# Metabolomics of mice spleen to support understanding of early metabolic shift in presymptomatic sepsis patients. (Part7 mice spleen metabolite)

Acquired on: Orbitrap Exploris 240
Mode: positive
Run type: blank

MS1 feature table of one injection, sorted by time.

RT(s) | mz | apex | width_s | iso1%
398 | 204.123 | 6.8e4 | 7 | -
398 | 248.113 | 6.1e4 | 21 | -
398 | 168.066 | 5.9e4 | 6 | -
398 | 245.137 | 4.1e4 | 10 | -
398 | 134.997 | 3.3e4 | 71 | -
398 | 119.070 | 2.5e4 | 22 | -
398 | 358.244 | 1.5e5 | 4 | -
398 | 462.291 | 1.3e5 | 4 | -
398 | 548.291 | 1.0e5 | 3 | -
398 | 243.195 | 3.4e4 | 70 | -
398 | 355.288 | 3.4e4 | 68 | -
398 | 200.165 | 3.1e4 | 14 | -
398 | 216.159 | 2.7e4 | 3 | -
398 | 230.139 | 2.6e4 | 12 | -
399 | 334.222 | 3.4e5 | 3 | -
399 | 262.165 | 3.3e5 | 3 | -
399 | 212.118 | 1.3e5 | 3 | -
399 | 419.316 | 9.4e4 | 193 | -
399 | 284.147 | 6.9e4 | 3 | -
399 | 136.076 | 6.4e4 | 6 | -
399 | 296.899 | 3.2e4 | 65 | -
399 | 216.123 | 3.2e4 | 6 | -
399 | 132.066 | 3.1e4 | 76 | -
399 | 178.086 | 2.4e4 | 3 | -
399 | 512.795 | 2.4e4 | 5 | -
399 | 166.123 | 2.2e4 | 4 | -
400 | 350.254 | 1.4e5 | 3 | -
400 | 201.196 | 1.3e5 | 3 | -
400 | 663.329 | 8.6e4 | 3 | 65
400 | 162.055 | 3.4e4 | 6 | -
400 | 181.116 | 2.6e4 | 12 | -
400 | 534.312 | 2.8e5 | 3 | -
400 | 198.160 | 2.5e5 | 3 | -
400 | 160.133 | 1.8e5 | 3 | -
400 | 199.126 | 1.7e5 | 23 | -
400 | 142.123 | 1.2e5 | 4 | -
400 | 244.154 | 7.7e4 | 5 | -
400 | 717.864 | 5.9e4 | 3 | 102
400 | 189.112 | 5.3e4 | 6 | -
400 | 157.085 | 4.4e4 | 14 | -
401 | 416.249 | 2.3e5 | 3 | -
401 | 253.116 | 1.5e5 | 4 | -
401 | 186.112 | 1.3e5 | 4 | -
401 | 814.181 | 1.1e5 | 3 | -
401 | 718.115 | 9.3e4 | 3 | -
401 | 213.160 | 8.7e4 | 123 | -
401 | 231.134 | 5.3e4 | 3 | -
401 | 224.123 | 3.5e4 | 9 | -
401 | 129.048 | 3.1e4 | 73 | -
401 | 532.711 | 2.9e4 | 38 | -
401 | 119.019 | 2.8e4 | 73 | -
402 | 386.239 | 3.5e4 | 3 | -
402 | 762.925 | 3.4e4 | 3 | -
402 | 285.094 | 3.4e4 | 12 | -
402 | 134.060 | 3.3e4 | 3 | -
402 | 71.086 | 3.2e4 | 75 | -
402 | 76.076 | 2.5e4 | 5 | -
402 | 267.180 | 3.4e5 | 5 | -
402 | 165.091 | 2.0e5 | 7 | -
402 | 148.039 | 1.2e5 | 5 | -
402 | 506.317 | 1.1e5 | 3 | -
402 | 170.021 | 5.3e4 | 4 | -
402 | 136.990 | 4.4e4 | 79 | -
402 | 195.149 | 2.8e4 | 5 | -
402 | 172.141 | 2.7e4 | 14 | -
402 | 94.065 | 2.6e4 | 12 | -
403 | 143.107 | 2.1e5 | 25 | -
403 | 356.192 | 7.8e4 | 3 | -
403 | 144.102 | 6.8e4 | 35 | -
403 | 149.117 | 6.4e4 | 3 | -
403 | 168.110 | 4.1e4 | 7 | -
403 | 192.123 | 3.3e4 | 4 | -
403 | 177.127 | 2.4e4 | 6 | -
403 | 177.993 | 2.3e4 | 10 | -
404 | 578.338 | 1.9e5 | 3 | -
404 | 601.016 | 1.3e5 | 3 | -
404 | 129.091 | 1.0e5 | 6 | -
404 | 324.165 | 7.6e4 | 5 | -
404 | 253.068 | 5.3e4 | 25 | -
404 | 317.121 | 3.0e4 | 8 | -
404 | 115.039 | 2.6e4 | 10 | -
405 | 306.191 | 4.0e5 | 3 | -
405 | 194.025 | 1.2e5 | 5 | -
405 | 227.022 | 9.1e4 | 4 | -
405 | 331.079 | 7.6e4 | 5 | -
405 | 240.181 | 6.2e4 | 4 | -
405 | 280.139 | 4.8e4 | 16 | -
405 | 156.138 | 2.6e4 | 6 | -
405 | 310.150 | 3.6e5 | 5 | 15
405 | 123.117 | 3.2e5 | 3 | -
405 | 209.115 | 2.9e5 | 4 | -
405 | 107.085 | 2.2e5 | 12 | -
405 | 271.115 | 9.1e4 | 5 | -
405 | 169.134 | 5.5e4 | 5 | -
405 | 231.086 | 4.0e4 | 4 | -
406 | 460.275 | 2.5e5 | 3 | -
406 | 444.807 | 5.8e4 | 53 | -
406 | 130.123 | 4.1e4 | 22 | -
406 | 216.123 | 3.5e4 | 5 | -
407 | 293.123 | 2.4e5 | 5 | -
407 | 550.343 | 9.9e4 | 3 | -
407 | 260.149 | 4.1e4 | 29 | -
407 | 221.116 | 3.7e4 | 5 | -
407 | 336.931 | 3.4e4 | 33 | -
407 | 300.290 | 3.3e4 | 11 | -
407 | 173.080 | 1.1e5 | 4 | -
407 | 402.270 | 9.1e4 | 4 | -
407 | 227.091 | 5.1e4 | 3 | -
407 | 163.112 | 5.0e4 | 9 | -
407 | 269.248 | 4.1e4 | 124 | -
407 | 253.216 | 2.4e4 | 5 | -
407 | 212.128 | 2.3e4 | 5 | -
408 | 215.125 | 2.7e5 | 6 | -
408 | 117.091 | 2.2e5 | 8 | -
408 | 400.218 | 1.0e5 | 3 | -
408 | 139.123 | 9.5e4 | 3 | -
408 | 105.070 | 5.6e4 | 3 | -
408 | 91.054 | 4.7e4 | 4 | -
408 | 129.055 | 3.2e4 | 5 | -
408 | 255.157 | 3.0e4 | 6 | -
408 | 104.107 | 2.3e4 | 5 | -
409 | 188.093 | 2.3e5 | 3 | -
409 | 88.022 | 2.1e5 | 3 | -
409 | 328.233 | 1.7e5 | 4 | -
409 | 311.207 | 1.5e5 | 4 | -
409 | 297.217 | 1.5e5 | 3 | -
409 | 127.075 | 1.2e5 | 27 | -
409 | 283.152 | 7.0e4 | 19 | -
409 | 175.133 | 4.1e4 | 5 | -
409 | 127.050 | 2.4e4 | 5 | -
409 | 131.052 | 1.0e5 | 3 | -
409 | 594.370 | 7.4e4 | 3 | -
409 | 192.102 | 4.8e4 | 11 | -
410 | 304.696 | 2.3e5 | 3 | -
410 | 504.302 | 2.1e5 | 3 | -
410 | 350.217 | 1.7e5 | 3 | -
410 | 296.183 | 1.6e5 | 3 | -
410 | 333.699 | 1.3e5 | 3 | -
410 | 143.070 | 1.2e5 | 4 | -
410 | 203.128 | 9.9e4 | 5 | -
410 | 153.127 | 4.0e4 | 5 | -
410 | 274.165 | 3.9e4 | 3 | -
410 | 75.100 | 3.2e4 | 38 | -
411 | 153.091 | 2.9e5 | 6 | -
411 | 152.107 | 2.7e5 | 3 | -
411 | 125.096 | 2.2e5 | 20 | -
411 | 202.144 | 1.9e5 | 4 | -
411 | 142.123 | 1.7e5 | 3 | -
411 | 135.080 | 1.7e5 | 3 | -
411 | 231.123 | 9.7e4 | 3 | -
411 | 97.101 | 8.6e4 | 6 | -
411 | 182.118 | 8.4e4 | 5 | -
411 | 124.112 | 6.6e4 | 3 | -
411 | 79.054 | 4.2e4 | 3 | -
411 | 157.122 | 3.4e4 | 4 | -
411 | 376.820 | 3.2e4 | 59 | -
411 | 232.154 | 3.1e5 | 3 | -
411 | 214.144 | 2.4e5 | 3 | -
411 | 211.133 | 2.3e5 | 9 | -
411 | 446.296 | 7.5e4 | 2 | -
411 | 254.138 | 6.9e4 | 5 | -
411 | 756.399 | 6.2e4 | 3 | -
411 | 472.781 | 3.1e4 | 13 | -
411 | 296.899 | 3.1e4 | 8 | -
412 | 187.133 | 1.4e5 | 5 | -
412 | 210.089 | 1.4e5 | 3 | -
412 | 154.123 | 1.2e5 | 5 | -
412 | 242.115 | 9.9e4 | 4 | -
412 | 175.036 | 5.8e4 | 338 | -
412 | 229.107 | 5.2e4 | 4 | -
412 | 83.049 | 4.0e4 | 35 | -
413 | 326.709 | 4.0e5 | 3 | -
413 | 109.101 | 3.8e5 | 7 | -
413 | 548.328 | 2.1e5 | 3 | -
413 | 335.223 | 2.1e5 | 3 | -
413 | 364.225 | 1.3e5 | 3 | -
413 | 287.149 | 9.8e4 | 23 | -
413 | 255.121 | 8.7e4 | 7 | -
413 | 67.054 | 6.2e4 | 5 | -
413 | 122.096 | 3.0e4 | 5 | -
413 | 372.259 | 1.7e5 | 5 | -
413 | 258.134 | 1.6e5 | 3 | -
413 | 332.860 | 4.1e4 | 36 | -
414 | 95.085 | 4.0e5 | 6 | -
414 | 283.105 | 2.7e5 | 3 | -
414 | 115.037 | 1.1e5 | 72 | -
414 | 152.071 | 4.8e4 | 88 | -
414 | 212.164 | 4.3e4 | 10 | -
414 | 150.112 | 4.0e4 | 75 | -
414 | 106.086 | 3.8e4 | 65 | -
415 | 112.112 | 1.5e5 | 3 | -
415 | 386.238 | 1.4e5 | 3 | -
415 | 237.170 | 1.2e5 | 9 | -
415 | 127.112 | 1.0e5 | 5 | -
415 | 180.102 | 6.8e4 | 21 | -
415 | 98.079 | 4.5e4 | 35 | -
415 | 80.948 | 3.8e4 | 35 | -
415 | 257.211 | 3.7e4 | 23 | -
415 | 174.149 | 3.7e4 | 3 | -
415 | 265.889 | 3.3e4 | 6 | -
415 | 173.081 | 2.0e5 | 2 | -
415 | 234.134 | 1.5e5 | 3 | -
415 | 129.052 | 7.2e4 | 40 | -
415 | 111.044 | 5.5e4 | 15 | -
415 | 294.866 | 3.3e4 | 7 | -
416 | 239.089 | 6.9e4 | 9 | -
416 | 299.149 | 6.4e4 | 6 | -
416 | 339.141 | 5.8e4 | 3 | -
416 | 163.075 | 3.8e4 | 5 | -
416 | 277.201 | 3.7e4 | 90 | -
416 | 129.048 | 3.2e4 | 5 | -
417 | 298.163 | 2.5e5 | 3 | -
417 | 258.170 | 1.4e5 | 3 | -
417 | 408.252 | 1.4e5 | 3 | -
417 | 125.032 | 5.9e4 | 52 | -
417 | 370.735 | 3.4e5 | 3 | -
417 | 272.197 | 3.2e5 | 3 | -
417 | 740.464 | 2.5e5 | 3 | -
417 | 201.112 | 1.5e5 | 4 | -
417 | 416.286 | 1.1e5 | 4 | -
417 | 223.094 | 7.8e4 | 13 | -
417 | 243.122 | 7.4e4 | 14 | -
417 | 210.149 | 6.5e4 | 3 | -
417 | 759.406 | 6.4e4 | 3 | -
417 | 223.133 | 4.2e4 | 11 | -
417 | 204.123 | 3.5e4 | 5 | -
418 | 115.075 | 3.8e5 | 3 | -
418 | 182.190 | 3.0e5 | 3 | -
418 | 430.264 | 1.5e5 | 3 | -
418 | 199.095 | 1.2e5 | 6 | -
418 | 278.888 | 1.0e5 | 67 | -
418 | 177.112 | 9.1e4 | 5 | -
418 | 216.100 | 9.0e4 | 8 | -
418 | 139.075 | 8.6e4 | 51 | -
418 | 198.149 | 8.0e4 | 14 | -
418 | 939.633 | 7.1e4 | 3 | -
418 | 517.778 | 4.4e4 | 7 | -
418 | 280.152 | 4.3e4 | 5 | -
418 | 364.834 | 4.1e4 | 28 | -
419 | 933.406 | 2.8e5 | 3 | -
419 | 933.348 | 2.8e5 | 5 | -
419 | 933.228 | 2.5e5 | 3 | -
419 | 933.464 | 2.2e5 | 3 | -
419 | 933.287 | 2.1e5 | 3 | -
419 | 933.583 | 1.8e5 | 3 | -
419 | 934.700 | 1.1e5 | 3 | -
419 | 151.075 | 9.4e4 | 6 | -
419 | 936.580 | 8.3e4 | 3 | -
419 | 166.086 | 6.5e4 | 39 | -
419 | 260.186 | 6.0e4 | 3 | -
419 | 148.973 | 4.8e4 | 125 | -
419 | 136.990 | 4.6e4 | 8 | -
419 | 365.105 | 3.8e4 | 5 | -
419 | 181.987 | 3.4e4 | 5 | -
419 | 392.749 | 1.9e5 | 3 | -
419 | 933.523 | 1.7e5 | 3 | 28
419 | 281.196 | 1.5e5 | 7 | -
419 | 784.490 | 1.4e5 | 3 | -
419 | 936.698 | 6.3e4 | 3 | -
419 | 152.969 | 5.0e4 | 51 | -
419 | 485.811 | 4.3e4 | 8 | -
419 | 472.780 | 4.2e4 | 4 | -
419 | 331.889 | 3.8e4 | 6 | -
420 | 342.189 | 2.0e5 | 3 | -
420 | 933.642 | 1.3e5 | 4 | -
420 | 122.009 | 3.6e4 | 5 | -
421 | 277.128 | 3.2e5 | 3 | -
421 | 252.207 | 3.2e5 | 3 | -
421 | 195.099 | 3.1e5 | 3 | -
421 | 426.212 | 2.4e5 | 3 | -
421 | 299.110 | 2.2e5 | 3 | -
421 | 294.155 | 1.8e5 | 3 | -
421 | 240.121 | 1.5e5 | 3 | -
421 | 197.078 | 1.2e5 | 3 | -
421 | 175.096 | 1.1e5 | 3 | -
421 | 157.086 | 1.0e5 | 3 | -
421 | 460.312 | 9.5e4 | 4 | -
421 | 155.070 | 7.0e4 | 10 | -
421 | 352.160 | 6.5e4 | 3 | -
421 | 203.053 | 4.2e4 | 5 | -
421 | 227.212 | 3.3e5 | 3 | -
421 | 294.215 | 2.7e5 | 3 | -
421 | 209.041 | 2.1e5 | 2 | -
421 | 117.070 | 1.0e5 | 4 | -
421 | 203.128 | 6.6e4 | 5 | -
421 | 189.112 | 6.4e4 | 4 | -
421 | 448.290 | 4.7e4 | 4 | -
421 | 253.105 | 3.6e4 | 30 | -
421 | 157.122 | 3.6e4 | 3 | -
422 | 116.107 | 1.6e5 | 15 | -
422 | 249.170 | 7.4e4 | 6 | -
422 | 231.159 | 7.1e4 | 5 | -
422 | 168.102 | 4.9e4 | 39 | -
422 | 113.071 | 4.7e4 | 168 | -
423 | 212.176 | 3.5e5 | 3 | -
423 | 266.223 | 2.3e5 | 3 | -
423 | 143.118 | 1.2e5 | 3 | -
423 | 83.049 | 5.2e4 | 3 | -
423 | 271.153 | 5.1e4 | 3 | -
423 | 306.155 | 2.4e5 | 3 | -
423 | 158.118 | 2.1e5 | 4 | -
423 | 213.110 | 1.6e5 | 5 | -
423 | 181.084 | 9.9e4 | 3 | -
423 | 90.091 | 8.8e4 | 65 | -
423 | 159.102 | 7.6e4 | 12 | -
423 | 504.339 | 6.3e4 | 3 | -
423 | 225.148 | 5.4e4 | 10 | -
424 | 141.091 | 2.5e5 | 21 | -
424 | 228.159 | 1.1e5 | 4 | -
424 | 221.138 | 9.9e4 | 5 | -
424 | 325.222 | 9.1e4 | 5 | -
424 | 342.249 | 7.6e4 | 5 | -
424 | 294.118 | 6.4e4 | 3 | -
424 | 95.049 | 3.9e4 | 5 | -
425 | 339.228 | 2.0e5 | 3 | -
425 | 159.982 | 7.4e4 | 21 | -
425 | 175.090 | 7.2e4 | 71 | -
425 | 308.936 | 5.7e4 | 35 | -
425 | 939.740 | 3.6e5 | 5 | 125
425 | 846.467 | 3.1e5 | 3 | 48
425 | 940.184 | 2.7e5 | 5 | -
425 | 768.879 | 2.7e5 | 3 | 41
425 | 846.567 | 2.3e5 | 3 | -
425 | 771.059 | 2.3e5 | 4 | -
425 | 769.790 | 2.2e5 | 3 | -
425 | 847.567 | 2.1e5 | 4 | 101
425 | 770.969 | 1.6e5 | 4 | -
425 | 851.158 | 1.5e5 | 3 | -
425 | 847.964 | 1.4e5 | 4 | 148
425 | 774.144 | 1.4e5 | 3 | -
425 | 819.149 | 1.2e5 | 5 | -
425 | 940.518 | 9.3e4 | 5 | -
425 | 333.300 | 8.4e4 | 174 | -
425 | 218.139 | 4.8e4 | 10 | -
426 | 705.057 | 3.6e5 | 3 | 69
426 | 770.608 | 3.0e5 | 3 | -
426 | 769.607 | 2.9e5 | 3 | -
426 | 845.667 | 2.7e5 | 5 | 52
426 | 704.973 | 2.7e5 | 4 | 184
426 | 848.265 | 2.4e5 | 3 | -
426 | 771.151 | 2.4e5 | 3 | -
426 | 774.237 | 2.3e5 | 5 | -
426 | 705.475 | 2.3e5 | 5 | 45
426 | 851.558 | 2.2e5 | 3 | -
426 | 771.241 | 2.1e5 | 3 | -
426 | 939.627 | 2.0e5 | 4 | 195
426 | 848.367 | 1.9e5 | 3 | -
426 | 769.699 | 1.9e5 | 3 | 72
426 | 705.557 | 1.9e5 | 3 | -
426 | 706.392 | 1.8e5 | 4 | -
426 | 774.053 | 1.6e5 | 4 | -
426 | 851.357 | 1.6e5 | 3 | -
426 | 819.048 | 1.6e5 | 5 | -
426 | 566.428 | 1.6e5 | 3 | -
426 | 116.986 | 1.4e5 | 70 | -
426 | 706.971 | 1.3e5 | 3 | -
426 | 98.096 | 5.3e4 | 22 | -
427 | 245.138 | 3.0e5 | 3 | -
427 | 773.962 | 2.2e5 | 3 | -
427 | 285.131 | 2.0e5 | 3 | -
427 | 771.424 | 1.9e5 | 3 | -
427 | 207.099 | 1.9e5 | 3 | -
427 | 707.057 | 1.7e5 | 3 | -
427 | 851.459 | 1.6e5 | 3 | -
427 | 774.327 | 1.5e5 | 3 | -
427 | 847.268 | 1.4e5 | 3 | -
427 | 386.275 | 1.2e5 | 5 | -
427 | 773.872 | 1.2e5 | 4 | -
427 | 123.092 | 6.8e4 | 52 | -
427 | 267.121 | 6.3e4 | 3 | -
427 | 851.258 | 1.7e5 | 3 | 86
427 | 848.164 | 1.6e5 | 4 | -
427 | 770.790 | 1.5e5 | 3 | -
427 | 229.107 | 1.2e5 | 6 | -
427 | 311.110 | 1.1e5 | 6 | -
427 | 217.068 | 9.3e4 | 47 | -
427 | 776.236 | 7.9e4 | 3 | -
428 | 306.155 | 2.8e5 | 3 | -
428 | 184.133 | 2.7e5 | 4 | -
428 | 144.066 | 9.9e4 | 352 | -
429 | 277.141 | 3.0e5 | 3 | -
429 | 301.162 | 2.9e5 | 3 | -
429 | 269.136 | 2.9e5 | 3 | -
429 | 85.065 | 1.1e5 | 58 | -
429 | 199.133 | 1.0e5 | 14 | -
429 | 246.170 | 9.7e4 | 9 | -
429 | 248.900 | 8.1e4 | 92 | -
429 | 241.141 | 3.8e5 | 4 | -
429 | 128.107 | 2.2e5 | 5 | -
429 | 208.131 | 1.7e5 | 5 | -
429 | 430.301 | 1.4e5 | 3 | -
429 | 308.900 | 1.2e5 | 56 | -
429 | 97.065 | 1.2e5 | 51 | -
429 | 298.877 | 8.4e4 | 43 | -
430 | 169.122 | 3.6e5 | 5 | -
430 | 186.149 | 2.9e5 | 4 | -
430 | 168.138 | 2.1e5 | 5 | -
430 | 113.096 | 1.5e5 | 7 | -
430 | 240.158 | 9.6e4 | 3 | -
430 | 120.102 | 9.6e4 | 103 | -
